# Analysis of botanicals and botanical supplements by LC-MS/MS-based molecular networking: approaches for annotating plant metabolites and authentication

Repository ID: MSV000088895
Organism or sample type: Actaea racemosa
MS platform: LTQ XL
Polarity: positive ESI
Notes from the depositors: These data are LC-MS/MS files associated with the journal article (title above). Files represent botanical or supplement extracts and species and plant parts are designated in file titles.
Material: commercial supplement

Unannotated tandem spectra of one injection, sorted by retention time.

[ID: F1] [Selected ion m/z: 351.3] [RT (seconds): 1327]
235.2 ... 34
249.3 ... 8
253.2 ... 7
277.2 ... 13
281.2 ... 33
291.2 ... 15
293.2 ... 27
315.3 ... 9
319.1 ... 31
333.2 ... 100
END

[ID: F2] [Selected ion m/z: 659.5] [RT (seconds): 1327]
509.3 ... 23
510.4 ... 9
527.5 ... 13
543.4 ... 63
544.3 ... 15
599.5 ... 5
629.4 ... 8
641.4 ... 15
642.5 ... 6
659.5 ... 100
END

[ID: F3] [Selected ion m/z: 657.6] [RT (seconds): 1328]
507.5 ... 38
525.5 ... 34
541.4 ... 26
585.4 ... 40
599.2 ... 26
611.4 ... 35
627.6 ... 38
629.5 ... 28
639.6 ... 100
657.5 ... 89
END

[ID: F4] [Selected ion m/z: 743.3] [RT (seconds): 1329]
585.4 ... 56
626.6 ... 7
659.5 ... 17
682.5 ... 34
683.6 ... 100
684.3 ... 5
710.5 ... 6
724.5 ... 6
725.6 ... 15
743.6 ... 7
END

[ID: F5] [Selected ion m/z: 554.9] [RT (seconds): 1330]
381.3 ... 28
409.3 ... 34
466.6 ... 39
481.3 ... 28
487.0 ... 45
495.4 ... 59
509.3 ... 27
523.4 ... 100
536.3 ... 65
537.5 ... 45
END

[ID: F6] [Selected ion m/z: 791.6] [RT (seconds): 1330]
509.6 ... 45
527.5 ... 73
611.6 ... 43
659.6 ... 46
675.5 ... 100
676.4 ... 49
730.5 ... 51
772.6 ... 77
773.6 ... 41
791.6 ... 78
END

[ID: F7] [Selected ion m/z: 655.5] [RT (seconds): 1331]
523.4 ... 71
524.5 ... 30
565.4 ... 24
567.6 ... 26
581.4 ... 30
596.5 ... 74
625.4 ... 37
628.6 ... 58
637.4 ... 100
655.5 ... 52
END

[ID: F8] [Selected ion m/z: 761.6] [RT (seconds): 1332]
643.5 ... 2
700.5 ... 3
701.5 ... 13
703.4 ... 27
743.5 ... 100
744.6 ... 11
END

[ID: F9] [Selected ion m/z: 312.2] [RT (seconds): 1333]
236.1 ... 20
237.3 ... 20
252.1 ... 31
253.1 ... 39
256.3 ... 29
279.2 ... 100
280.0 ... 61
284.2 ... 27
293.3 ... 31
294.2 ... 61
END

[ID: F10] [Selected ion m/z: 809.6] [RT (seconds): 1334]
629.5 ... 100
630.6 ... 26
647.6 ... 10
719.6 ... 16
720.6 ... 4
749.5 ... 5
750.6 ... 18
790.5 ... 3
791.5 ... 10
792.7 ... 7
END

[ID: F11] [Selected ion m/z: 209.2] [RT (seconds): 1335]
82.9 ... 6
125.0 ... 17
135.1 ... 11
148.9 ... 11
153.0 ... 100
167.1 ... 13
177.0 ... 7
181.1 ... 39
191.2 ... 22
209.3 ... 7
END

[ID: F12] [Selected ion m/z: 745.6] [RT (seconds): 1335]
625.4 ... 4
627.4 ... 7
649.5 ... 4
667.5 ... 7
684.7 ... 21
685.5 ... 100
686.5 ... 27
727.5 ... 13
728.5 ... 5
745.6 ... 9
END

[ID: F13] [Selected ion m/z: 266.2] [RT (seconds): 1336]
207.1 ... 100
208.0 ... 30
225.1 ... 34
229.4 ... 31
233.1 ... 56
247.2 ... 96
248.2 ... 75
250.8 ... 91
256.9 ... 41
266.3 ... 65
END

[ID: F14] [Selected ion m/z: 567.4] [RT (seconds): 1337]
435.3 ... 30
437.3 ... 44
493.2 ... 31
499.2 ... 93
507.3 ... 85
521.2 ... 74
537.5 ... 30
549.3 ... 100
549.9 ... 29
567.4 ... 35
END

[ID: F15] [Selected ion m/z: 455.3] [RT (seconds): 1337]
211.1 ... 86
267.1 ... 100
381.2 ... 9
382.2 ... 5
395.2 ... 5
410.9 ... 5
418.3 ... 9
423.4 ... 12
436.4 ... 42
437.4 ... 28
END

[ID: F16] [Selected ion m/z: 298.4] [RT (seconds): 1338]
156.1 ... 4
158.1 ... 64
159.1 ... 3
184.2 ... 5
186.1 ... 100
187.2 ... 4
239.3 ... 5
280.2 ... 3
298.4 ... 37
END

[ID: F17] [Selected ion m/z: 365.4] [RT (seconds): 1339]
185.0 ... 54
203.1 ... 78
262.3 ... 13
277.1 ... 20
303.3 ... 16
305.3 ... 41
307.3 ... 45
321.1 ... 13
333.2 ... 54
347.2 ... 100
END

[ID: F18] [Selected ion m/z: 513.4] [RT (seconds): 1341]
241.1 ... 34
295.2 ... 53
381.4 ... 25
417.3 ... 18
432.5 ... 29
435.3 ... 81
441.3 ... 41
453.3 ... 100
494.6 ... 21
495.4 ... 83
END

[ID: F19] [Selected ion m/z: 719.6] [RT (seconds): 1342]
509.4 ... 5
569.5 ... 5
641.5 ... 21
658.5 ... 81
659.5 ... 100
660.7 ... 6
672.8 ... 6
700.4 ... 23
701.5 ... 99
702.6 ... 5
END

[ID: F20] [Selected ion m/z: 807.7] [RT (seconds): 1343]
627.5 ... 100
628.6 ... 29
645.5 ... 46
717.7 ... 29
739.4 ... 18
747.6 ... 19
748.6 ... 28
749.6 ... 41
761.5 ... 27
789.6 ... 29
END

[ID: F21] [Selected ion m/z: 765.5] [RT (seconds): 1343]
641.5 ... 4
643.4 ... 9
647.4 ... 6
659.3 ... 14
661.2 ... 5
701.5 ... 8
704.7 ... 10
705.5 ... 16
719.4 ... 100
747.3 ... 9
END

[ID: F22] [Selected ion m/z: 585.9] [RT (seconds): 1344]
191.2 ... 36
227.2 ... 42
337.3 ... 32
435.4 ... 71
453.5 ... 76
525.4 ... 100
526.4 ... 53
553.4 ... 51
567.4 ... 94
568.6 ... 37
END

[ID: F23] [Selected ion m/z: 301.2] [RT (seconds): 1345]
240.2 ... 100
254.6 ... 2
255.3 ... 3
268.6 ... 3
269.3 ... 27
283.3 ... 12
END

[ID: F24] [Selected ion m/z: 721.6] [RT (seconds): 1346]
639.6 ... 18
657.5 ... 16
660.5 ... 20
661.6 ... 54
691.1 ... 60
692.0 ... 21
699.6 ... 41
702.6 ... 26
703.6 ... 100
704.7 ... 22
END

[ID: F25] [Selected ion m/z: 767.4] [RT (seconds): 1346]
639.6 ... 2
699.4 ... 100
706.4 ... 3
720.4 ... 15
721.5 ... 12
END

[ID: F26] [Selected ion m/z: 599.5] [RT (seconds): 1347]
271.2 ... 4
345.4 ... 3
377.4 ... 5
395.3 ... 4
431.4 ... 17
449.4 ... 100
467.5 ... 20
469.4 ... 4
539.3 ... 4
581.4 ... 20
END

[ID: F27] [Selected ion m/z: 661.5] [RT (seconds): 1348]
397.4 ... 14
433.3 ... 19
451.5 ... 31
529.5 ... 17
582.5 ... 14
583.6 ... 21
601.5 ... 17
642.4 ... 16
643.5 ... 100
644.6 ... 22
END

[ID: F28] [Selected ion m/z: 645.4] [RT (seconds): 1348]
361.4 ... 5
378.9 ... 6
417.3 ... 33
435.4 ... 44
453.4 ... 7
477.5 ... 12
495.4 ... 20
585.4 ... 100
626.3 ... 8
627.4 ... 11
END

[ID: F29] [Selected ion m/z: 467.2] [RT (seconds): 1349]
271.3 ... 9
295.3 ... 9
319.3 ... 11
379.3 ... 12
407.3 ... 14
431.4 ... 18
435.4 ... 15
437.6 ... 10
448.3 ... 10
449.4 ... 100
END

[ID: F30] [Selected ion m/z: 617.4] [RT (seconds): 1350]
291.2 ... 20
347.4 ... 17
431.5 ... 18
443.5 ... 14
449.3 ... 67
467.3 ... 100
469.5 ... 22
485.3 ... 20
585.5 ... 18
599.4 ... 81
END

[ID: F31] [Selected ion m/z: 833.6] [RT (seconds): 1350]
509.4 ... 33
510.6 ... 11
701.5 ... 49
702.6 ... 16
717.5 ... 85
718.5 ... 34
773.4 ... 100
774.6 ... 24
814.7 ... 12
833.6 ... 34
END

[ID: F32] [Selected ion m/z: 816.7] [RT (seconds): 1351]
286.2 ... 9
304.1 ... 12
700.6 ... 2
704.6 ... 3
738.7 ... 2
756.6 ... 100
757.6 ... 20
798.6 ... 7
END

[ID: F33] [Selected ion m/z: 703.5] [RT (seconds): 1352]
571.4 ... 10
585.5 ... 4
625.5 ... 10
642.5 ... 13
643.5 ... 62
644.7 ... 13
645.5 ... 26
646.6 ... 7
685.5 ... 100
686.6 ... 12
END

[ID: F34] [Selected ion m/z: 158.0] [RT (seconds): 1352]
56.9 ... 3
102.0 ... 100
116.0 ... 8
125.9 ... 63
143.0 ... 2
158.1 ... 33
END

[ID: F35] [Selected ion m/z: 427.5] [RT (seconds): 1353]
185.2 ... 38
315.2 ... 32
353.3 ... 85
359.2 ... 32
367.3 ... 46
369.3 ... 47
395.2 ... 87
397.1 ... 56
409.4 ... 100
419.0 ... 28
END

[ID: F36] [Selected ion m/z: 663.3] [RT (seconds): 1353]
397.4 ... 35
434.4 ... 38
452.4 ... 28
513.4 ... 30
530.8 ... 45
584.5 ... 35
585.4 ... 33
602.5 ... 32
644.4 ... 85
645.5 ... 100
END

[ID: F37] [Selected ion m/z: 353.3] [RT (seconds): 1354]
195.1 ... 18
235.2 ... 18
262.2 ... 10
265.0 ... 10
295.2 ... 39
309.1 ... 12
317.4 ... 15
321.2 ... 52
335.3 ... 100
353.3 ... 11
END

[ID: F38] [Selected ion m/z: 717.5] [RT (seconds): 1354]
267.2 ... 11
585.5 ... 5
628.6 ... 4
639.5 ... 9
655.8 ... 10
656.5 ... 76
657.5 ... 100
658.5 ... 10
685.5 ... 5
699.4 ... 27
END

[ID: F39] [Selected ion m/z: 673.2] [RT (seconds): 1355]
333.4 ... 14
351.3 ... 16
444.4 ... 28
462.4 ... 51
480.4 ... 48
481.4 ... 12
594.5 ... 34
612.5 ... 100
613.5 ... 28
655.4 ... 15
END

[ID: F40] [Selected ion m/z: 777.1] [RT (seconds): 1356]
613.4 ... 20
716.5 ... 58
717.5 ... 100
718.6 ... 22
719.6 ... 39
730.5 ... 28
731.4 ... 24
747.4 ... 16
758.6 ... 47
759.5 ... 56
END

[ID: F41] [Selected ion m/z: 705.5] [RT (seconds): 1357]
572.5 ... 7
586.5 ... 4
626.6 ... 9
643.5 ... 4
644.5 ... 51
645.6 ... 16
646.5 ... 26
647.5 ... 5
686.6 ... 100
687.5 ... 25
END

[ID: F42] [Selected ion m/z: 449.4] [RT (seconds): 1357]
253.2 ... 11
291.3 ... 12
293.4 ... 12
319.3 ... 24
347.4 ... 20
361.2 ... 10
391.2 ... 14
413.4 ... 15
431.4 ... 100
440.9 ... 16
END

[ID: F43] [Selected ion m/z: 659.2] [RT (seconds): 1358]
431.4 ... 12
449.4 ... 100
467.5 ... 32
509.5 ... 13
598.7 ... 31
599.4 ... 78
630.5 ... 18
640.5 ... 12
641.5 ... 17
659.5 ... 16
END

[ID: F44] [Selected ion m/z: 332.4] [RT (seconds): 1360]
118.9 ... 8
198.1 ... 3
212.3 ... 11
214.2 ... 3
240.3 ... 100
241.4 ... 10
END

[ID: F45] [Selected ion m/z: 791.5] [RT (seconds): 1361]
611.4 ... 79
629.6 ... 36
730.6 ... 63
731.5 ... 43
745.7 ... 56
746.5 ... 100
762.1 ... 36
772.7 ... 69
773.5 ... 79
781.8 ... 35
END

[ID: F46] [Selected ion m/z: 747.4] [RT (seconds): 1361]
625.7 ... 4
626.6 ... 21
627.5 ... 6
628.5 ... 3
668.6 ... 3
686.5 ... 100
687.5 ... 22
728.5 ... 6
END

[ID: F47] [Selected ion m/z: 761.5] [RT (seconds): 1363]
655.4 ... 7
683.5 ... 9
699.7 ... 13
700.6 ... 88
701.5 ... 100
702.6 ... 8
703.5 ... 13
715.5 ... 50
742.4 ... 4
743.5 ... 29
END

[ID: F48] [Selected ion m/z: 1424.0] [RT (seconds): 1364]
489.5 ... 21
701.6 ... 100
744.5 ... 25
745.7 ... 47
746.8 ... 23
1321.8 ... 29
1342.1 ... 42
1353.8 ... 28
1372.0 ... 25
1407.9 ... 32
END

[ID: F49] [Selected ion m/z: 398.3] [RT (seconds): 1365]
315.3 ... 1
337.3 ... 1
365.3 ... 3
366.4 ... 2
379.4 ... 36
380.4 ... 16
381.2 ... 2
382.3 ... 2
383.3 ... 2
398.3 ... 100
END

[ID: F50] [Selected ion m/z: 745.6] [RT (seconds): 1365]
613.6 ... 2
625.5 ... 21
626.6 ... 3
627.5 ... 4
667.5 ... 4
684.5 ... 23
685.5 ... 100
686.5 ... 13
727.5 ... 10
END

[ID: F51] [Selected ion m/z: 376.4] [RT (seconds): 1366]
209.1 ... 22
210.1 ... 5
219.1 ... 5
275.2 ... 9
292.2 ... 13
293.2 ... 60
302.2 ... 100
303.3 ... 3
358.3 ... 14
END

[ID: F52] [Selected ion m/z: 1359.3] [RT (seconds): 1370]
621.4 ... 13
622.6 ... 14
681.5 ... 100
682.4 ... 100
698.8 ... 8
699.5 ... 18
700.6 ... 13
1285.8 ... 5
1346.6 ... 5
1353.0 ... 4
END

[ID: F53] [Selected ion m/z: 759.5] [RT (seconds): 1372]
641.5 ... 6
681.5 ... 11
697.8 ... 4
698.5 ... 34
699.5 ... 100
700.7 ... 7
701.6 ... 25
741.4 ... 93
742.5 ... 5
759.5 ... 5
END

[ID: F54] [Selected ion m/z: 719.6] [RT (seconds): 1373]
641.5 ... 4
659.5 ... 11
701.6 ... 100
702.5 ... 14
END

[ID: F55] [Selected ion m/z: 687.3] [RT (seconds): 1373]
417.4 ... 6
435.5 ... 10
453.4 ... 4
477.4 ... 5
495.4 ... 5
609.5 ... 5
626.0 ... 16
626.8 ... 37
627.5 ... 100
669.5 ... 4
END

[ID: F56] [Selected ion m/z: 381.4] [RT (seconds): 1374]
239.2 ... 37
253.1 ... 53
271.2 ... 25
285.2 ... 22
311.2 ... 35
321.3 ... 53
323.3 ... 25
345.4 ... 25
349.3 ... 38
363.3 ... 100
END

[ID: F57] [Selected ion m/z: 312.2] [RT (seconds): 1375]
247.4 ... 17
251.1 ... 39
253.2 ... 55
256.3 ... 47
268.3 ... 19
279.1 ... 100
280.2 ... 65
293.3 ... 67
294.3 ... 93
295.2 ... 20
END

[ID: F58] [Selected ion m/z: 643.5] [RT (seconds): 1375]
451.5 ... 8
555.4 ... 20
571.4 ... 22
583.5 ... 6
584.5 ... 6
585.4 ... 16
613.5 ... 61
614.5 ... 17
625.4 ... 100
626.6 ... 28
END

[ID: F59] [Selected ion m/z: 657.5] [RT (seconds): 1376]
525.6 ... 14
597.3 ... 44
599.4 ... 21
613.4 ... 100
614.5 ... 33
626.6 ... 18
627.5 ... 33
639.4 ... 44
642.4 ... 16
657.7 ... 26
END

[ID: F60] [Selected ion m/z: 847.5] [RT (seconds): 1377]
667.5 ... 15
685.6 ... 36
686.5 ... 11
757.6 ... 36
758.6 ... 19
786.4 ... 7
787.5 ... 100
788.6 ... 15
829.5 ... 15
847.6 ... 12
END
